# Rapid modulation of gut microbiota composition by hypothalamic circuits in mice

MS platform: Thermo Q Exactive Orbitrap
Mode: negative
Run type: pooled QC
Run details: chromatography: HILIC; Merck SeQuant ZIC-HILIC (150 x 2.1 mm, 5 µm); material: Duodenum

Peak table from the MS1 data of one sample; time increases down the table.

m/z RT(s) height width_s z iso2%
374.1645 133 5.5e4 16 - -
163.9093 133 5.4e4 49 - -
162.0319 133 4.4e4 173 - -
128.9301 133 3.7e4 20 - -
491.2283 136 4.4e5 13 - -
181.0516 136 4.3e5 10 - -
376.1438 136 3.7e5 13 - -
349.0025 136 3.5e5 16 - -
549.2693 136 2.2e5 10 - -
393.1626 136 1.9e5 13 - -
330.1669 136 1.7e5 13 - -
203.9978 136 1.4e5 13 - -
89.0227 136 1.2e5 49 - -
356.1540 136 1.1e5 16 - -
390.1957 136 1.1e5 20 - -
645.3295 136 1.0e5 13 - -
169.8352 136 5.8e4 33 - -
229.9527 136 5.3e4 16 - -
515.3044 136 5.3e4 20 - -
493.2439 136 4.9e4 23 - -
190.9294 136 4.1e4 49 - -
431.1926 136 3.9e4 20 - -
89.0027 136 3.8e4 49 - -
99.9268 136 3.5e4 98 - -
319.1398 139 5.3e5 10 - -
134.8662 139 4.6e5 56 - -
202.0728 139 2.9e5 13 - -
819.5160 139 2.9e5 17 - -
388.1797 139 2.3e5 17 - -
90.9809 139 1.7e5 59 - -
381.2283 139 1.6e5 20 - -
374.1281 139 9.8e4 20 - -
112.9908 139 8.6e4 92 - -
427.2337 139 7.1e4 16 - -
155.0473 139 3.6e4 36 - -
120.9026 139 3.0e4 39 - -
364.0861 139 3.0e4 13 - -
179.0393 143 4.4e5 13 - -
178.0003 143 4.2e5 10 - -
150.9814 143 4.0e5 16 - -
242.9469 143 3.6e5 16 - -
146.0470 143 3.5e5 13 - -
351.0180 143 3.2e5 13 - -
214.9296 143 2.9e5 10 - -
232.0652 143 2.9e5 13 - -
244.9438 143 2.2e5 13 - -
347.1350 143 1.6e5 16 - -
152.9785 143 1.3e5 13 - -
503.2126 143 1.3e5 20 - -
540.3351 143 1.0e5 16 - -
793.5032 143 9.4e4 13 - -
245.1143 143 8.5e4 10 - -
200.0210 143 8.3e4 16 - -
174.0782 143 8.2e4 20 - -
425.1796 143 6.9e4 20 - -
287.1245 143 6.6e4 13 - -
191.0204 143 6.5e4 16 - -
345.1199 143 5.5e4 10 - -
821.5297 143 5.4e4 13 - -
137.0002 143 5.3e4 16 - -
369.0646 143 4.5e4 13 - -
439.0700 143 3.2e4 20 - -
259.0044 143 2.9e4 49 - -
112.0166 143 2.8e4 20 - -
136.8643 146 2.7e5 49 - -
334.1329 146 2.6e5 13 - -
450.1976 146 2.5e5 16 1 -
423.1788 146 2.4e5 13 - -
223.0575 146 2.3e5 13 - -
538.3193 146 2.0e5 20 1 -
495.2230 146 1.7e5 13 - -
463.1545 146 1.1e5 13 - -
417.2138 146 1.1e5 20 - -
357.1782 146 1.0e5 20 - -
142.0520 146 1.0e5 36 - -
376.1801 146 6.9e4 16 - -
373.1510 146 6.1e4 13 - -
162.8951 146 5.0e4 59 - -
203.0205 149 2.5e5 13 - -
262.0023 149 2.3e5 13 - -
367.0132 149 2.2e5 20 - -
403.1544 149 1.1e5 13 - -
420.1735 149 7.2e4 20 - -
167.8376 149 6.5e4 75 - -
607.3487 149 5.0e4 13 - -
129.0318 149 4.2e4 72 - -
286.0413 149 3.9e4 49 - -
623.3816 149 3.8e4 23 - -
379.1390 153 5.2e5 13 - -
263.0437 153 3.8e5 10 - -
217.0179 153 3.4e5 13 - -
271.0045 153 2.6e5 20 - -
554.3167 153 2.3e5 20 1 -
381.1360 153 1.6e5 13 - -
237.0803 153 1.4e5 16 - -
445.2080 153 1.4e5 13 - -
128.0115 153 4.1e4 108 - -
386.1640 153 3.8e4 20 - -
183.0113 153 2.4e4 26 - -
245.9842 156 5.3e5 16 - -
144.9930 156 4.7e5 144 - -
159.0309 156 4.4e5 13 - -
169.0516 156 4.4e5 56 1 -
130.9312 156 4.2e5 16 - -
769.5052 156 4.1e5 16 1 -
401.2043 156 3.3e5 13 - -
84.0096 156 3.0e5 16 - -
105.0204 156 2.8e5 16 - -
771.5201 156 2.7e5 16 1 23
207.0516 156 2.6e5 16 - -
145.0518 156 2.5e5 13 - -
431.2290 156 2.5e5 20 1 -
254.0152 156 2.2e5 46 - -
202.0728 156 2.2e5 16 - -
427.1973 156 1.9e5 16 - -
84.9436 156 1.7e5 13 - -
190.0188 156 1.6e5 13 - -
273.0371 156 1.6e5 10 - -
82.9465 156 1.5e5 16 - -
140.9973 156 1.4e5 10 - -
183.0052 156 1.2e5 134 - -
265.1476 156 1.1e5 13 - -
259.0223 156 9.7e4 39 - -
175.0032 156 9.5e4 16 - -
114.0209 156 9.2e4 46 - -
69.0094 156 8.5e4 52 - -
492.2423 156 7.8e4 26 - -
107.9951 156 7.6e4 23 - -
661.3598 156 7.4e4 13 - -
368.1178 156 7.3e4 13 - -
63.9925 156 7.1e4 39 - -
310.9318 156 7.0e4 43 - -
144.0677 156 6.9e4 13 - -
579.3909 156 6.8e4 20 - -
169.0153 156 6.6e4 29 - -
251.0595 156 6.3e4 43 - -
88.9886 156 5.5e4 49 - -
187.9424 156 5.3e4 36 - -
94.9726 156 5.0e4 75 - -
140.9817 156 4.8e4 33 - -
180.9245 156 4.7e4 39 - -
158.0105 156 4.5e4 39 - -
143.0361 156 4.3e4 23 - -
123.0213 156 3.8e4 186 - -
79.9559 156 3.8e4 26 - -
509.2387 156 3.5e4 30 - -
312.9289 156 3.4e4 29 - -
172.0988 156 3.0e4 49 - -
193.0511 159 3.1e5 13 - -
290.1067 159 2.9e5 13 - -
206.9973 159 2.1e5 13 - -
246.9921 159 2.1e5 20 - -
352.1221 159 1.9e5 16 - -
223.0649 159 1.7e5 16 - -
179.0029 159 1.6e5 16 - -
647.3440 159 1.4e5 16 - -
510.2895 159 1.4e5 16 - -
390.1591 159 1.3e5 20 - -
168.0676 159 1.2e5 13 - -
301.1404 159 1.2e5 13 - -
217.0356 159 1.2e5 16 - -
362.1645 159 7.0e4 33 - -
164.0477 159 6.3e4 75 - -
727.5285 159 5.3e4 13 - -
165.0204 159 4.7e4 46 - -
178.0269 159 4.5e4 140 - -
203.0567 159 4.5e4 39 - -
171.8326 159 3.9e4 16 - -
166.8341 159 3.1e4 30 - -
229.9374 159 2.5e4 30 - -
183.0004 162 1.2e5 111 - -
513.2519 162 8.8e4 16 - -
431.1926 162 8.1e4 23 - -
187.0260 162 6.9e4 20 - -
183.0548 162 6.0e4 33 - -
609.3659 162 5.9e4 30 - -
471.2420 162 4.8e4 13 - -
134.0504 166 3.7e5 16 - -
293.0778 166 2.4e5 13 - -
261.0071 166 2.3e5 16 - -
228.9850 166 2.1e5 82 - -
419.2289 166 1.8e5 16 1 -
188.0571 166 1.4e5 13 - -
136.0528 166 7.2e4 150 - -
318.1021 166 4.1e4 23 - -
358.1621 166 4.0e4 13 - -
505.2076 166 2.6e4 23 - -
190.0729 169 4.7e5 13 - -
164.0132 169 3.8e5 16 - -
191.0319 169 1.9e5 16 - -
308.0986 169 1.6e5 13 1 -
507.2228 169 1.5e5 13 - -
166.0101 169 1.4e5 16 - -
320.1174 169 1.3e5 30 - -
174.0418 169 7.1e4 13 - -
699.4994 169 6.3e4 20 - -
138.0572 169 5.8e4 23 - -
312.0313 169 5.2e4 13 - -
386.1928 169 5.0e4 20 - -
128.9609 169 3.7e4 36 - -
